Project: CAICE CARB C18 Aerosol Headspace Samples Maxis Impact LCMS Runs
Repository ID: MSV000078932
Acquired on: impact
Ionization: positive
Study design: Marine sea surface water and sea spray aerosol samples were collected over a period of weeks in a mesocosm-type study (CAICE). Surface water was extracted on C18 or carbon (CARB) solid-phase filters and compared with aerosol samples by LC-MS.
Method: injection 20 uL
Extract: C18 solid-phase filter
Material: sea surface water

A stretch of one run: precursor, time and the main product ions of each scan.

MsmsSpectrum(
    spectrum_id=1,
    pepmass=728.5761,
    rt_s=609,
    peak_list={728.5698: 108, 711.5703: 63, 687.4364: 115, 686.4395: 473, 685.4351: 999, 569.7044: 53, 569.3041: 41, 495.8958: 41, 443.2807: 45, 333.3431: 48, 257.2335: 45, 253.2876: 41, 199.1714: 41, 177.1087: 71, 135.1049: 47, 133.0873: 40, 119.0832: 45, 97.1011: 41}
)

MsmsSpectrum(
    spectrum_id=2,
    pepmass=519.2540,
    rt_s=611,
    peak_list={519.2612: 999, 517.4477: 72, 517.3762: 66, 482.1585: 45, 479.2636: 57, 448.9001: 49, 363.1769: 220, 319.9990: 47, 308.1446: 42, 294.9067: 45, 283.8593: 42, 274.0718: 57, 251.0582: 46, 236.9941: 50, 186.9999: 59, 184.8914: 59, 180.8257: 50, 104.9916: 47}
)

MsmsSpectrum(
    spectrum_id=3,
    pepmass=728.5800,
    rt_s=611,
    peak_list={711.5864: 58, 711.5535: 54, 687.5647: 67, 687.4446: 228, 686.4384: 793, 685.5156: 87, 685.4377: 999, 683.9113: 47, 646.5046: 69, 645.4839: 62, 576.2681: 47, 565.3980: 52, 493.7106: 59, 355.0625: 49, 346.7868: 66, 177.1117: 66, 157.0987: 51, 98.1050: 51}
)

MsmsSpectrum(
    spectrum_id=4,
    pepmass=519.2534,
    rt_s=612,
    peak_list={517.3644: 999, 517.2976: 235, 504.2579: 241, 439.1452: 270, 419.2271: 390, 381.2299: 235, 375.2066: 241, 363.1700: 385, 361.1828: 253, 313.9590: 258, 308.1025: 316, 307.9001: 350, 307.1130: 993, 275.1525: 247, 251.0435: 258, 226.8737: 293, 186.8874: 264, 163.8799: 276}
)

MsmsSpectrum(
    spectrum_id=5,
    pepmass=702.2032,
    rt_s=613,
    peak_list={430.0914: 173, 429.0880: 370, 372.1049: 252, 371.1019: 393, 360.0297: 203, 359.0292: 384, 358.0709: 139, 357.0714: 293, 356.0724: 433, 355.0706: 999, 341.0179: 338, 299.0624: 339, 285.0085: 269, 281.0523: 377, 268.0016: 164, 267.0035: 264, 225.0438: 155, 223.0661: 424}
)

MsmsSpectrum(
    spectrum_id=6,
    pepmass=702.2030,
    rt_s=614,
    peak_list={430.0894: 177, 429.0912: 206, 371.1018: 320, 360.0287: 181, 359.0323: 300, 356.0733: 394, 355.0709: 999, 342.0185: 162, 341.0244: 345, 299.0630: 620, 297.0847: 173, 285.0114: 311, 281.0510: 489, 267.0018: 228, 225.0443: 235, 223.0656: 387, 207.0316: 163, 149.0446: 149}
)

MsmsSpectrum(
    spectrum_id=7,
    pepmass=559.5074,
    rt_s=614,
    peak_list={557.5663: 40, 557.4392: 999, 545.2067: 30, 491.0934: 30, 476.3036: 31, 472.2714: 34, 461.4058: 31, 454.8470: 39, 399.3246: 38, 316.1720: 36, 315.1898: 29, 312.8817: 32, 294.0056: 33, 285.8088: 31, 282.2753: 33, 269.2569: 31, 195.1393: 29, 184.8885: 36}
)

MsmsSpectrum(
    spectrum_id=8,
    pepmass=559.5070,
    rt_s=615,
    peak_list={557.4433: 999, 557.1909: 91, 519.2625: 84, 516.3205: 92, 405.1593: 76, 397.1818: 76, 396.1640: 89, 373.1411: 76, 346.8742: 81, 321.2094: 76, 282.2733: 84, 225.8804: 73, 186.9873: 73, 184.8902: 76, 161.0176: 76, 135.0026: 89, 129.9895: 81, 96.9424: 94}
)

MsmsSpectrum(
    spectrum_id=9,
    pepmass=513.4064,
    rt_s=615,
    peak_list={510.8532: 633, 448.1375: 524, 347.1890: 512, 283.1861: 512, 267.9111: 536, 266.8918: 804, 266.0818: 548, 256.2614: 572, 242.8398: 560, 240.1511: 670, 224.8803: 512, 195.1366: 572, 186.9992: 536, 184.8924: 999, 164.9227: 633, 163.9003: 609, 152.0037: 633, 104.9936: 767}
)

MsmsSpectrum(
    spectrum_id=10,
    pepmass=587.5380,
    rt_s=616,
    peak_list={585.5516: 954, 585.5341: 999, 569.5994: 666, 545.3710: 666, 519.2592: 802, 446.3082: 666, 428.2171: 666, 401.0034: 666, 378.3214: 848, 284.2638: 666, 283.2816: 711, 282.8214: 666, 282.2774: 711, 252.1525: 711, 177.1622: 696, 140.9564: 681, 133.1077: 666, 129.9867: 756}
)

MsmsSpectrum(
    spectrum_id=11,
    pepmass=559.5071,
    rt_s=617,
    peak_list={557.4391: 999, 556.5613: 178, 498.3598: 182, 497.3881: 210, 497.2861: 202, 443.3425: 171, 442.2085: 171, 435.2570: 206, 403.1959: 174, 350.2707: 171, 346.1407: 167, 336.9681: 182, 293.9814: 163, 283.8252: 171, 266.8897: 198, 184.8955: 289, 175.1192: 182, 129.9885: 254}
)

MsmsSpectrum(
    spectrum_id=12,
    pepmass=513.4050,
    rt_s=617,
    peak_list={489.3582: 143, 469.3455: 147, 369.7794: 200, 346.7774: 168, 328.1888: 161, 301.2712: 158, 267.2406: 143, 266.8929: 158, 255.2395: 193, 227.1939: 172, 211.9940: 150, 186.9969: 999, 185.9064: 211, 184.9154: 168, 184.8914: 655, 171.1396: 240, 146.9106: 161, 119.0070: 154}
)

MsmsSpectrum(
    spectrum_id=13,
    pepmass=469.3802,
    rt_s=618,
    peak_list={469.3860: 999, 430.3238: 67, 405.1634: 69, 399.2056: 67, 388.1742: 71, 386.2042: 74, 385.2960: 106, 368.3627: 111, 336.2390: 67, 335.2735: 67, 284.8114: 88, 269.0124: 76, 256.2328: 72, 242.8585: 72, 222.9581: 83, 185.8931: 72, 177.1146: 71, 129.9854: 86}
)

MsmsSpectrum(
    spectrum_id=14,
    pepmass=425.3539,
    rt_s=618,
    peak_list={423.2363: 640, 422.2428: 577, 386.1826: 640, 349.2708: 952, 346.2005: 671, 345.2097: 577, 303.1245: 999, 280.1259: 858, 276.2091: 655, 265.0999: 593, 259.1536: 874, 259.1312: 780, 203.1422: 858, 196.0906: 593, 180.0803: 765, 172.9474: 640, 123.0786: 624, 121.0989: 640}
)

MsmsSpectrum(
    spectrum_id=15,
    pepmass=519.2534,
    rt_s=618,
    peak_list={517.3670: 821, 516.3161: 555, 472.3797: 522, 363.1703: 910, 357.1477: 588, 346.8668: 610, 278.2022: 500, 269.0026: 510, 263.1609: 477, 254.2441: 510, 252.0515: 999, 224.8852: 599, 207.7797: 444, 191.0582: 500, 184.9048: 632, 129.9922: 533, 104.9916: 433, 97.0972: 510}
)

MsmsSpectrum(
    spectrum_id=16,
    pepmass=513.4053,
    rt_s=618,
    peak_list={511.4072: 517, 473.3180: 540, 469.8375: 588, 416.8501: 576, 367.1501: 470, 343.9767: 599, 291.8932: 540, 268.9941: 681, 227.1943: 576, 218.9500: 611, 186.9962: 999, 185.8850: 505, 184.8913: 963, 171.1477: 482, 169.1866: 540, 133.0814: 670, 109.1002: 517, 105.0009: 552}
)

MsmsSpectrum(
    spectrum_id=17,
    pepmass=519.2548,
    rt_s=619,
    peak_list={517.3637: 999, 516.3630: 315, 460.8429: 342, 367.2000: 342, 363.1661: 411, 357.1528: 438, 353.1319: 328, 350.8860: 363, 319.0040: 363, 309.1404: 390, 283.2969: 363, 266.8857: 390, 233.9794: 328, 226.8979: 321, 190.1305: 315, 184.8930: 369, 157.1238: 321, 155.1112: 417}
)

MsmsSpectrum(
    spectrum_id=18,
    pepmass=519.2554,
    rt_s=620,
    peak_list={517.3705: 999, 516.4153: 566, 441.3733: 555, 436.1126: 488, 419.2244: 777, 413.2687: 477, 371.1616: 710, 363.1700: 666, 361.1923: 555, 357.1357: 500, 307.1120: 510, 281.3052: 533, 268.9993: 954, 251.1368: 555, 247.8952: 521, 237.0154: 566, 186.9982: 910, 181.1626: 621}
)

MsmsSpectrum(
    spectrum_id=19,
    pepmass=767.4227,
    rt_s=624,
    peak_list={765.5255: 212, 689.8326: 113, 687.8129: 129, 686.4399: 283, 685.5112: 242, 685.4385: 999, 684.4012: 107, 568.4906: 107, 568.2915: 105, 496.8932: 94, 476.3006: 94, 407.2482: 113, 311.0841: 146, 269.9519: 99, 267.1733: 94, 180.7912: 113, 137.1299: 107, 102.1302: 195}
)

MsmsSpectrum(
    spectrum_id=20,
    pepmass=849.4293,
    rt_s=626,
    peak_list={758.3148: 91, 703.4521: 95, 687.4480: 230, 686.4385: 487, 685.4355: 999, 628.4378: 111, 518.9046: 93, 471.3307: 91, 459.0008: 101, 452.2943: 136, 445.1125: 101, 435.2998: 89, 345.0255: 95, 324.8983: 93, 311.2945: 89, 188.1549: 121, 186.9915: 222, 105.9926: 101}
)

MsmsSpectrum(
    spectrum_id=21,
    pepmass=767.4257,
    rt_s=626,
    peak_list={767.4261: 47, 687.4424: 214, 686.5424: 84, 686.4433: 507, 685.4393: 999, 682.8043: 57, 669.9273: 64, 512.5280: 47, 447.3049: 57, 439.7668: 49, 398.8246: 50, 357.8897: 56, 184.8915: 51, 172.9737: 66, 108.0791: 47, 104.9917: 47, 103.1309: 50, 102.1310: 89}
)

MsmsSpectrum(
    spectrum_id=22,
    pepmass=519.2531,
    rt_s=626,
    peak_list={517.3713: 999, 437.2267: 571, 436.9606: 519, 393.1822: 675, 378.3373: 649, 363.1704: 571, 346.7782: 817, 319.2561: 584, 309.2802: 545, 285.8428: 688, 272.0019: 558, 269.0126: 740, 186.9983: 532, 185.8931: 493, 161.0201: 519, 155.9618: 571, 104.9937: 882, 93.0737: 843}
)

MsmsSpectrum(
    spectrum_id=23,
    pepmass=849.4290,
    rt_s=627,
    peak_list={806.0819: 53, 769.5098: 53, 687.4449: 204, 686.4413: 495, 685.4373: 999, 680.3695: 56, 520.2822: 57, 400.2515: 56, 377.2628: 58, 350.9194: 60, 349.2971: 60, 342.0141: 58, 293.9787: 64, 231.1802: 66, 190.1688: 57, 185.1024: 66, 175.1381: 55, 104.9959: 64}
)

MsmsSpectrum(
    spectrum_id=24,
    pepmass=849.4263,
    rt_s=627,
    peak_list={809.0900: 40, 693.4680: 39, 688.5022: 46, 688.4627: 55, 688.4286: 80, 687.5587: 40, 687.4361: 145, 686.4437: 290, 685.4380: 999, 627.4521: 58, 521.9902: 42, 366.8540: 46, 295.0171: 42, 277.1956: 50, 224.8869: 43, 188.1399: 41, 129.9858: 39, 104.9908: 79}
)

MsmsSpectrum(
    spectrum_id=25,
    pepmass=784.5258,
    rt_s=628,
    peak_list={768.0063: 157, 767.5379: 124, 705.5119: 129, 557.3898: 135, 499.0193: 118, 498.0159: 116, 408.2123: 127, 269.0295: 151, 266.9819: 187, 219.0095: 121, 186.9961: 206, 182.8964: 157, 124.0981: 146, 123.1024: 391, 122.1299: 140, 122.0965: 999, 120.0616: 215, 107.0777: 165}
)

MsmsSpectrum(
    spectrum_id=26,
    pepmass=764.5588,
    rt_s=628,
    peak_list={727.9769: 39, 687.4380: 106, 686.4406: 518, 685.7267: 42, 685.5319: 87, 685.4384: 999, 684.3499: 37, 608.4363: 37, 521.1092: 39, 520.2607: 46, 414.8886: 37, 348.9226: 39, 269.0015: 52, 104.9943: 43, 103.1358: 43, 102.1285: 123, 101.1061: 38, 80.1126: 37}
)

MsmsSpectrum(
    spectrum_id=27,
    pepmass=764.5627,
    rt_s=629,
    peak_list={687.4550: 55, 686.4456: 444, 685.5923: 26, 685.4407: 999, 684.5409: 27, 680.4940: 26, 522.3792: 29, 519.2734: 44, 438.3242: 36, 433.0033: 53, 344.8026: 29, 271.9777: 29, 271.9482: 29, 269.0036: 28, 104.9925: 33, 103.1357: 93, 102.1279: 155, 101.0686: 34}
)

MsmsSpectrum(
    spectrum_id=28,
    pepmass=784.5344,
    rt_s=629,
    peak_list={781.5212: 73, 324.8540: 71, 294.0237: 87, 271.9416: 71, 216.2122: 86, 211.9990: 144, 187.0030: 89, 177.1081: 94, 172.9803: 74, 157.0875: 82, 123.0996: 134, 122.0972: 999, 118.1269: 71, 113.9838: 102, 113.0389: 92, 107.0667: 81, 106.0673: 90, 101.9803: 84}
)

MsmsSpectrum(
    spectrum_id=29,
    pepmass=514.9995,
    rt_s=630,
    peak_list={513.4202: 148, 346.7849: 97, 321.2409: 68, 273.1500: 71, 270.0093: 67, 269.0031: 540, 266.9929: 71, 266.8999: 211, 264.9017: 78, 224.8906: 79, 220.8747: 68, 187.9964: 79, 186.9984: 999, 184.8914: 386, 170.9594: 75, 145.1532: 68, 104.9924: 226, 84.1115: 62}
)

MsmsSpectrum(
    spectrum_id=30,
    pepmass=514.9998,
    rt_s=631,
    peak_list={435.2615: 31, 348.8946: 31, 287.8996: 41, 285.0052: 33, 269.0018: 282, 267.8987: 43, 266.8979: 52, 254.9856: 43, 224.8852: 33, 186.9981: 999, 185.8917: 35, 184.8895: 237, 175.9116: 42, 156.0077: 36, 116.9713: 33, 106.0015: 65, 105.0210: 31, 104.9930: 397}
)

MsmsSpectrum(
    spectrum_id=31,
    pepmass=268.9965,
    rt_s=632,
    peak_list={240.1542: 41, 187.9997: 90, 186.9993: 389, 184.9862: 126, 184.8962: 63, 163.9149: 38, 161.0002: 52, 129.9892: 49, 106.9981: 51, 106.0673: 42, 105.9948: 57, 105.8483: 63, 104.9925: 999, 104.8869: 41, 96.0410: 53, 85.9491: 38, 85.8994: 67, 64.9678: 32}
)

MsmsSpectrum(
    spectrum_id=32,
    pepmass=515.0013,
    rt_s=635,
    peak_list={270.0052: 53, 269.0040: 453, 266.8957: 27, 189.0009: 21, 188.0025: 46, 186.9991: 999, 184.8925: 56, 105.9948: 26, 104.9933: 455}
)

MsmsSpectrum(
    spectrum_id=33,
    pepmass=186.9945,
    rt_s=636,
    peak_list={185.1251: 81, 174.1114: 171, 172.1105: 220, 171.1042: 210, 170.0968: 79, 160.0998: 175, 156.0819: 92, 145.0928: 79, 143.0901: 79, 131.0813: 71, 130.0638: 109, 129.0742: 66, 128.0640: 73, 105.9958: 73, 104.9927: 999, 93.9569: 96, 77.0037: 109, 73.1018: 113}
)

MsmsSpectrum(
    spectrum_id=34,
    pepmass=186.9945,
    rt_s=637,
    peak_list={185.1570: 96, 174.1189: 72, 173.1112: 77, 171.0904: 69, 170.0937: 58, 160.1094: 46, 159.1070: 48, 156.0889: 70, 145.0733: 62, 141.8555: 98, 123.0018: 70, 121.0905: 87, 106.9963: 81, 105.9981: 120, 104.9927: 999, 103.8702: 62, 73.0353: 58, 61.0589: 86}
)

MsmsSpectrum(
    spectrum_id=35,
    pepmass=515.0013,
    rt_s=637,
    peak_list={270.0038: 41, 269.0017: 472, 187.9996: 40, 186.9980: 999, 184.8906: 27, 104.9925: 414}
)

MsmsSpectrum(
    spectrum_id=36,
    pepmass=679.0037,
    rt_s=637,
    peak_list={607.3945: 28, 551.3334: 33, 495.2670: 24, 433.0088: 115, 351.0044: 51, 271.0056: 21, 270.0040: 57, 269.0020: 999, 266.8938: 30, 188.0005: 40, 186.9974: 451, 104.9919: 136}
)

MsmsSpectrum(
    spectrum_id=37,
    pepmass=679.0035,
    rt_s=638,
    peak_list={607.3874: 24, 551.3257: 49, 495.2720: 26, 433.0090: 106, 351.0028: 54, 271.0061: 26, 270.0034: 65, 269.0011: 999, 187.9984: 25, 186.9975: 617, 104.9919: 113}
)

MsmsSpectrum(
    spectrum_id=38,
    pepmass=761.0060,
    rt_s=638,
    peak_list={515.0098: 65, 434.0125: 37, 433.0063: 156, 430.9055: 29, 351.0046: 81, 348.9017: 37, 271.0021: 25, 270.0029: 87, 269.0011: 999, 266.8922: 27, 186.9967: 421, 104.9921: 80}
)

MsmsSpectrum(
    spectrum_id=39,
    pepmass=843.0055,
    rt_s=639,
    peak_list={597.0034: 29, 516.0093: 49, 515.0060: 177, 434.0104: 27, 433.0072: 334, 352.0130: 21, 351.0041: 147, 349.9028: 24, 271.0072: 23, 270.0055: 70, 269.0010: 999, 186.9972: 293, 104.9902: 41}
)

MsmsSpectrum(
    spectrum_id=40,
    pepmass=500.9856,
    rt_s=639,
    peak_list={416.0266: 27, 348.8995: 27, 270.0076: 35, 268.9990: 293, 267.9048: 26, 255.9952: 27, 254.9860: 165, 189.9741: 26, 188.9969: 50, 187.9984: 69, 186.9967: 999, 172.9809: 201, 171.0620: 26, 165.2039: 27, 162.9471: 29, 106.9992: 34, 104.9913: 372, 59.0507: 28}
)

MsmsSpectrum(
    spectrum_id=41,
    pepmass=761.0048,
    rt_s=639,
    peak_list={515.0096: 31, 434.0093: 35, 433.0051: 163, 350.9988: 76, 348.8907: 21, 271.0064: 21, 270.0042: 113, 269.0006: 999, 186.9970: 428, 104.9909: 93}
)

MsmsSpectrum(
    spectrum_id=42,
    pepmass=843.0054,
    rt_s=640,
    peak_list={516.0095: 37, 515.0096: 153, 512.9014: 20, 434.0042: 32, 433.0063: 352, 352.0119: 27, 351.0000: 86, 271.0075: 30, 270.0043: 116, 269.0003: 999, 188.0011: 24, 186.9969: 215, 104.9912: 38}
)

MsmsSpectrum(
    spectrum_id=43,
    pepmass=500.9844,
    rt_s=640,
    peak_list={421.1238: 40, 269.9978: 71, 268.9990: 382, 254.9844: 232, 222.7799: 35, 205.0063: 62, 189.0005: 62, 187.9985: 93, 186.9975: 999, 184.8890: 45, 172.9805: 139, 162.9368: 60, 152.9884: 32, 118.9226: 32, 105.9960: 62, 104.9913: 605, 90.9771: 32, 82.8859: 39}
)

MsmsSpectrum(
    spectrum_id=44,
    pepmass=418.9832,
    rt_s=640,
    peak_list={271.0023: 48, 270.0158: 63, 269.0029: 171, 254.9858: 170, 220.9346: 48, 187.9996: 100, 186.9968: 999, 184.8832: 56, 172.9812: 446, 162.9650: 59, 106.9914: 59, 104.9921: 897, 103.9955: 46, 93.0794: 75, 90.9904: 60, 83.0471: 56, 55.9563: 53, 52.9930: 86}
)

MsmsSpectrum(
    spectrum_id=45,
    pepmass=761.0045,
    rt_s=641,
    peak_list={515.0079: 43, 434.0083: 51, 433.0073: 185, 351.0056: 43, 280.9583: 20, 271.0054: 37, 270.0046: 60, 269.0008: 999, 254.9885: 29, 228.9900: 31, 186.9973: 395, 104.9914: 38}
)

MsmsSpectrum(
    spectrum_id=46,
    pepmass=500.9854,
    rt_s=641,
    peak_list={320.9430: 46, 274.9785: 38, 270.9998: 70, 270.0016: 64, 269.0001: 496, 262.9454: 36, 254.9857: 247, 244.9616: 41, 189.0027: 67, 186.9972: 999, 184.9900: 35, 172.9822: 162, 169.7877: 49, 145.9271: 40, 140.0846: 36, 104.9916: 614, 90.0277: 39, 87.0173: 41}
)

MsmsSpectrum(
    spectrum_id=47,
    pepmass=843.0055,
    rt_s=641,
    peak_list={515.0090: 195, 512.9039: 24, 435.0130: 21, 434.0093: 31, 433.0070: 358, 431.9008: 26, 430.8996: 24, 364.9510: 24, 351.0017: 109, 280.9617: 45, 270.0042: 79, 269.0013: 999, 254.9855: 23, 228.9798: 23, 188.0035: 37, 186.9975: 238, 129.9858: 26, 104.9901: 89}
)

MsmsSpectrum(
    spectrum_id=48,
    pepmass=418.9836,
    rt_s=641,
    peak_list={383.1493: 65, 338.9729: 74, 337.1031: 65, 269.0457: 69, 269.0042: 179, 266.9103: 74, 254.9837: 156, 203.0181: 68, 188.0117: 86, 186.9978: 943, 184.9009: 63, 172.9829: 252, 144.0117: 71, 105.9970: 86, 104.9933: 999, 104.9694: 81, 104.9509: 69, 97.1229: 65}
)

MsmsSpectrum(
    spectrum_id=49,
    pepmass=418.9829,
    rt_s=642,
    peak_list={352.6765: 121, 337.1154: 99, 297.3127: 131, 283.2536: 93, 274.9848: 173, 268.9962: 153, 262.9861: 123, 256.9653: 248, 254.9883: 254, 247.0261: 95, 232.9587: 103, 214.9612: 91, 186.9984: 999, 172.9852: 129, 105.9978: 95, 104.9914: 872, 90.9754: 101, 73.9199: 87}
)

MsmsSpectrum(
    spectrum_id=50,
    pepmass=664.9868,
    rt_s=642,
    peak_list={607.3837: 210, 553.3358: 201, 503.9645: 184, 502.9784: 561, 495.2728: 291, 420.9728: 731, 415.2285: 137, 350.9994: 163, 344.9890: 701, 338.9730: 320, 336.9803: 210, 270.0034: 201, 269.0019: 693, 266.9757: 139, 262.9854: 450, 254.9808: 598, 186.9979: 999, 104.9930: 283}
)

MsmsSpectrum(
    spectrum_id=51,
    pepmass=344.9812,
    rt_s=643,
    peak_list={297.9774: 57, 279.0154: 53, 278.9320: 63, 270.0241: 59, 263.9843: 62, 262.9843: 303, 260.9535: 61, 247.9482: 58, 238.9755: 51, 210.9213: 80, 202.1374: 63, 186.9915: 67, 182.9494: 79, 180.9805: 191, 139.1395: 69, 128.9264: 54, 105.9941: 66, 104.9920: 999}
)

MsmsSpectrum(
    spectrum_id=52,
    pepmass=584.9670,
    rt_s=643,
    peak_list={502.9728: 196, 421.9799: 115, 420.9716: 665, 356.9833: 365, 345.9819: 94, 344.9849: 263, 338.9667: 508, 274.9820: 180, 270.0112: 129, 269.0027: 169, 266.9743: 123, 262.9839: 999, 256.9616: 196, 254.9849: 136, 197.9046: 95, 186.9959: 219, 172.9829: 114, 104.9921: 437}
)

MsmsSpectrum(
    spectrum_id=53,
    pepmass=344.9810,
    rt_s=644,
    peak_list={304.9201: 98, 280.9615: 122, 274.9873: 100, 266.9840: 104, 262.9811: 479, 258.9676: 86, 243.0751: 88, 242.9468: 104, 229.9327: 90, 221.9494: 114, 219.9011: 88, 204.8830: 90, 198.9858: 86, 180.9771: 198, 143.9037: 100, 123.0012: 88, 105.9984: 86, 104.9923: 999}
)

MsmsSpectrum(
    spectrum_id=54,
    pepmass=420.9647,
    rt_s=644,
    peak_list={338.9737: 494, 292.9892: 270, 291.9292: 121, 276.9859: 142, 275.9859: 168, 274.9770: 819, 263.8383: 116, 262.9789: 196, 259.0956: 112, 258.9644: 128, 257.9702: 186, 256.9655: 999, 231.0014: 116, 227.1853: 121, 198.9971: 182, 186.9971: 163, 180.9807: 342, 104.9917: 270}
)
